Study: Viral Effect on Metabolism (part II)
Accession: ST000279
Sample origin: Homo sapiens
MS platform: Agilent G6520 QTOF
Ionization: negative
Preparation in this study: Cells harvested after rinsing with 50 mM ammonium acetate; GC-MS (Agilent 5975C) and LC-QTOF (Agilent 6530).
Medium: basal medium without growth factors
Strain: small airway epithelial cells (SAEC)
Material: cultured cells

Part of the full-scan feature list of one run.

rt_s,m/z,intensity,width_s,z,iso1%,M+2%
858,271.081,1.6e3,32,-,-,-
859,514.299,3.2e3,66,-,-,-
859,513.289,1.8e3,17,-,-,-
859,583.348,1.6e3,59,-,-,-
859,116.072,1.6e3,189,-,-,-
859,230.994,1.5e3,12,-,-,-
859,592.332,1.5e3,37,-,-,-
859,438.964,1.2e3,39,-,-,-
859,419.253,1.2e3,23,-,-,-
860,450.309,1.6e3,7,-,-,-
860,490.284,1.4e3,26,-,-,-
860,276.222,1.3e3,53,-,-,-
860,297.201,1.2e3,36,-,-,-
861,154.916,3.6e3,6,-,-,-
861,325.019,1.9e3,55,-,-,-
861,501.264,1.4e3,29,-,-,-
861,130.994,1.2e3,29,-,-,-
862,174.059,2.6e3,65,-,-,-
862,365.230,2.2e3,33,-,-,-
862,446.254,1.3e3,16,-,-,-
864,258.040,1.6e3,10,-,-,-
864,450.314,1.5e3,7,-,-,-
864,263.103,1.3e3,15,-,-,-
864,592.324,1.3e3,15,-,-,-
865,202.054,3.5e3,65,-,-,-
865,517.291,1.6e3,9,-,-,-
866,291.101,2.6e3,66,-,-,-
866,271.019,2.2e3,13,-,-,-
866,318.149,1.2e3,14,-,-,-
866,533.256,1.2e3,15,-,-,-
866,495.269,1.1e3,19,-,-,-
867,470.253,2.1e3,66,-,-,-
868,261.126,1.3e3,18,-,-,-
868,361.191,1.3e3,14,-,-,-
868,619.332,1.1e3,6,-,-,-
869,347.212,2.0e3,63,-,-,-
869,375.180,1.7e3,43,-,-,-
869,271.078,1.5e3,19,-,-,-
869,318.261,1.3e3,62,-,-,-
869,540.313,1.2e3,23,-,-,-
869,222.889,1.2e3,24,-,-,-
869,430.244,1.1e3,16,-,-,-
870,463.285,2.3e3,15,-,-,-
870,304.170,2.1e3,66,-,-,-
870,450.309,1.6e3,12,-,-,-
870,174.956,1.6e3,9,-,-,-
870,337.235,1.6e3,36,-,-,-
870,269.042,1.4e3,10,-,-,-
870,485.260,1.4e3,17,-,-,-
870,286.047,1.1e3,33,-,-,-
871,255.025,1.9e3,24,-,-,-
871,529.278,1.5e3,23,-,-,-
871,497.273,1.4e3,15,-,-,-
872,517.286,1.9e3,65,-,-,-
872,391.246,1.8e3,15,-,-,-
872,502.254,1.2e3,16,-,-,-
872,516.298,1.2e3,12,-,-,-
873,262.075,1.6e3,51,-,-,-
874,230.990,1.4e3,12,-,-,-
874,199.168,1.1e3,15,-,-,-
876,403.970,3.7e3,23,1,18,28
876,637.348,1.2e3,9,-,-,-
878,425.953,1.4e3,24,-,-,-
878,347.208,1.1e3,9,-,-,-
879,733.033,2.1e3,18,1,34,-
879,127.052,2.0e3,15,-,-,-
879,727.025,1.4e3,18,-,-,-
880,153.067,3.0e3,13,-,-,-
880,238.082,2.9e3,18,-,-,-
880,179.045,2.9e3,15,-,-,-
880,143.107,1.9e3,93,-,-,-
880,388.989,1.5e3,15,-,-,-
880,250.080,1.2e3,14,-,-,-
880,99.057,1.2e3,13,-,-,-
881,1018.135,3.3e3,11,1,43,38
881,996.151,2.9e3,11,1,43,39
881,181.061,2.5e3,16,-,-,-
881,146.047,2.4e3,17,-,-,-
881,167.045,2.4e3,20,-,-,-
881,184.109,2.3e3,15,-,-,-
882,964.205,3.5e3,11,1,43,29
882,197.055,3.5e3,15,-,-,-
882,982.172,2.7e3,12,1,37,-
882,141.066,2.6e3,15,-,-,-
882,1040.074,2.2e3,7,1,44,-
882,199.074,2.0e3,14,-,-,-
882,1024.145,2.0e3,13,1,37,33
882,1062.079,1.1e3,13,1,53,-
882,152.535,1.1e3,15,-,-,-
883,155.083,3.1e3,15,-,-,-
883,198.088,2.9e3,17,-,-,-
883,242.078,2.6e3,16,-,-,-
883,986.187,2.5e3,13,1,37,30
883,310.073,2.4e3,15,-,-,-
883,717.060,1.9e3,19,-,-,-
884,679.103,3.8e3,17,1,30,-
884,262.085,2.1e3,15,-,-,-
884,144.049,1.3e3,15,-,-,-
884,294.070,1.2e3,19,-,-,-
885,368.012,3.0e3,20,-,-,-
885,691.069,1.9e3,14,1,30,-
885,352.040,1.5e3,26,-,-,-
886,367.017,2.8e3,18,-,-,-
886,216.099,1.6e3,18,-,-,-
889,372.021,2.4e3,27,1,21,-
889,351.044,2.0e3,22,-,-,-
889,383.986,1.8e3,22,-,-,-
889,199.170,1.2e3,126,-,-,-
893,409.977,1.3e3,26,-,-,-
893,516.286,1.2e3,9,-,-,-
893,388.130,1.1e3,26,-,-,-
894,274.063,1.4e3,10,-,-,-
894,444.250,1.2e3,9,-,-,-
895,325.022,1.5e3,7,-,-,-
896,388.974,1.9e3,9,-,-,-
896,420.252,1.2e3,17,-,-,-
896,502.249,1.2e3,21,-,-,-
897,271.027,1.9e3,14,-,-,-
897,450.309,1.7e3,14,-,-,-
897,351.091,1.5e3,42,-,-,-
897,755.456,1.3e3,117,-,-,-
897,652.157,1.3e3,6,-,-,-
897,497.276,1.2e3,44,-,-,-
898,487.282,3.6e3,44,-,-,-
898,365.229,1.9e3,13,-,-,-
898,274.059,1.6e3,11,-,-,-
898,460.303,1.4e3,12,-,-,-
898,477.323,1.3e3,10,-,-,-
899,206.074,2.2e3,11,-,-,-
899,380.976,1.8e3,44,-,-,-
899,488.967,1.7e3,14,-,-,-
899,529.283,1.2e3,6,-,-,-
899,369.073,1.2e3,6,-,-,-
900,173.034,3.9e3,13,-,-,-
900,347.077,3.7e3,9,-,-,-
900,379.093,2.1e3,32,-,-,-
900,472.249,1.8e3,25,-,-,-
900,359.198,1.6e3,58,-,-,-
900,503.276,1.6e3,41,-,-,-
900,445.282,1.5e3,12,-,-,-
900,254.075,1.4e3,14,-,-,-
900,407.054,1.1e3,6,-,-,-
901,489.280,3.3e3,47,-,-,-
901,470.254,1.7e3,41,-,-,-
902,473.284,3.6e3,86,-,-,-
902,460.296,1.4e3,22,-,-,-
902,530.300,1.2e3,45,-,-,-
902,377.188,1.1e3,28,-,-,-
903,514.300,2.9e3,44,-,-,-
903,438.964,2.9e3,38,-,-,-
903,461.287,2.8e3,46,-,-,-
903,463.285,2.4e3,53,-,-,-
903,346.028,1.6e3,10,-,-,-
903,513.288,1.5e3,15,-,-,-
903,318.148,1.4e3,29,-,-,-
903,446.255,1.3e3,20,-,-,-
904,253.067,1.8e3,6,-,-,-
904,592.324,1.5e3,6,1,54,-
904,236.861,1.3e3,19,-,-,-
904,499.281,1.1e3,45,-,-,-
905,209.069,2.5e3,171,-,-,-
905,330.983,2.3e3,97,-,-,-
905,515.292,2.2e3,43,-,-,-
905,471.262,2.0e3,34,-,-,-
905,391.246,2.0e3,44,-,-,-
905,637.351,1.3e3,8,-,-,-
905,462.282,1.3e3,36,-,-,-
905,529.278,1.3e3,14,-,-,-
905,423.273,1.2e3,19,-,-,-
906,188.939,3.5e3,62,-,-,-
906,61.989,1.8e3,41,-,-,-
906,418.252,1.7e3,22,-,-,-
906,230.990,1.6e3,8,-,-,-
906,365.109,1.5e3,30,-,-,-
906,262.079,1.5e3,8,-,-,-
906,583.347,1.4e3,62,-,-,-
906,563.349,1.1e3,9,-,-,-
907,488.283,2.2e3,43,-,-,-
907,263.042,1.9e3,7,-,-,-
907,517.283,1.9e3,41,-,-,-
907,474.274,1.5e3,27,-,-,-
907,309.084,1.4e3,11,-,-,-
907,334.144,1.3e3,41,-,-,-
908,235.181,1.5e3,62,-,-,-
908,262.076,1.4e3,27,-,-,-
908,244.906,1.3e3,32,-,-,-
908,501.264,1.2e3,5,-,-,-
908,565.323,1.1e3,38,-,-,-
909,196.995,2.4e3,48,-,-,-
909,271.024,2.1e3,17,-,-,-
909,263.102,1.7e3,21,-,-,-
909,258.922,1.6e3,93,-,-,-
909,513.285,1.4e3,31,-,-,-
909,430.246,1.2e3,18,-,-,-
910,338.085,3.6e3,9,1,24,-
910,583.349,1.5e3,45,-,-,-
910,195.034,1.2e3,62,-,-,-
910,404.232,1.2e3,35,-,-,-
910,610.348,1.1e3,51,-,-,-
911,202.055,3.0e3,29,-,-,-
